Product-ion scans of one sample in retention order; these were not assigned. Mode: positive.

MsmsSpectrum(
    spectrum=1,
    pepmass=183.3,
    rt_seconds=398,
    peaks=[
    (97.2,44),
    (99.1,100),
    (114.1,86),
    (119.1,54),
    (123.2,69),
    (125.2,55),
    (132.1,47),
    (165.3,52),
    (183.3,67),
    (183.4,77)
]
)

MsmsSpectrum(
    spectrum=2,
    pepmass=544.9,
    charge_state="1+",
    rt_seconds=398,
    peaks=[
    (173.5,2),
    (173.5,11),
    (290.5,10),
    (308.5,4),
    (355.6,4),
    (382.6,100),
    (383.6,36),
    (387.6,3),
    (544.8,3),
    (544.9,70)
]
)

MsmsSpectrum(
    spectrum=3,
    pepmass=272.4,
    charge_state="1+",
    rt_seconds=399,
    peaks=[
    (101.2,18),
    (173.5,13),
    (177.3,28),
    (191.3,15),
    (195.3,50),
    (237.3,100),
    (255.4,85),
    (272.4,32),
    (272.4,23),
    (272.5,11)
]
)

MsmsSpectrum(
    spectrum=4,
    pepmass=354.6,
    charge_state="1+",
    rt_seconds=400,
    peaks=[
    (103.2,10),
    (130.2,10),
    (147.2,12),
    (173.3,11),
    (173.5,9),
    (278.5,8),
    (304.5,43),
    (318.5,12),
    (336.5,43),
    (354.6,100)
]
)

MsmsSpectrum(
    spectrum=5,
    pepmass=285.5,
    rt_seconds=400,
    peaks=[
    (99.2,24),
    (100.2,4),
    (101.2,4),
    (125.2,7),
    (150.2,7),
    (216.3,6),
    (239.4,14),
    (251.4,6),
    (269.4,7),
    (285.5,100)
]
)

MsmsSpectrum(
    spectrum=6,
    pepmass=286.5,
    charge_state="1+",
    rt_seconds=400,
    peaks=[
    (125.2,15),
    (127.2,5),
    (150.2,11),
    (209.3,6),
    (216.3,11),
    (230.3,4),
    (251.4,10),
    (269.4,17),
    (286.5,100),
    (286.5,14)
]
)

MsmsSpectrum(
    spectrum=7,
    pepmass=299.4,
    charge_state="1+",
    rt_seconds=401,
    peaks=[
    (71.1,12),
    (81.2,12),
    (95.2,12),
    (99.1,89),
    (119.2,16),
    (123.2,25),
    (165.3,28),
    (173.5,13),
    (183.3,100),
    (299.5,43)
]
)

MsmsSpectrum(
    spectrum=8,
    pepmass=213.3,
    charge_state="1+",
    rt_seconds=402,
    peaks=[
    (81.2,21),
    (83.1,19),
    (98.2,55),
    (111.2,47),
    (121.2,43),
    (123.2,43),
    (149.2,79),
    (167.3,36),
    (177.3,29),
    (213.4,100)
]
)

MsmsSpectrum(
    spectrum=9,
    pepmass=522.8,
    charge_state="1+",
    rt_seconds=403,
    peaks=[
    (100.2,100),
    (101.2,9),
    (114.2,9),
    (173.5,5),
    (228.4,4),
    (243.4,6),
    (246.4,5),
    (360.6,13),
    (361.6,3),
    (522.8,61)
]
)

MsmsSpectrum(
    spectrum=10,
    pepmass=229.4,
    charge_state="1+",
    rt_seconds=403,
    peaks=[
    (60.9,32),
    (79.6,26),
    (104.4,27),
    (122.1,35),
    (149.2,45),
    (173.5,100),
    (177.3,27),
    (179.6,27),
    (195.3,38),
    (213.3,74)
]
)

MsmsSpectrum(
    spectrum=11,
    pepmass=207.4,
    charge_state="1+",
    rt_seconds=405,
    peaks=[
    (55.1,24),
    (57.1,50),
    (83.2,6),
    (89.1,100),
    (101.2,7),
    (107.2,2),
    (130.2,4),
    (133.2,13),
    (145.3,3),
    (151.2,11)
]
)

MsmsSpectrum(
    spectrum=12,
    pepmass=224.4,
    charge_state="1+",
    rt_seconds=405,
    peaks=[
    (55.1,17),
    (57.1,29),
    (89.1,100),
    (101.2,10),
    (114.1,9),
    (133.2,28),
    (145.3,12),
    (151.2,35),
    (207.4,42),
    (224.4,9)
]
)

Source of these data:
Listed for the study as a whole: Synechococcus, environmental samples
MS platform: Orbitrap ID-X
Sample: material: algal extract; method: Orbitrap ID-X, positive mode, MS2; extract: PPL solid-phase extraction
Title: DOM Interlab-LCMS 2021 - lab13
Keywords: DOM, Interlab study
Repository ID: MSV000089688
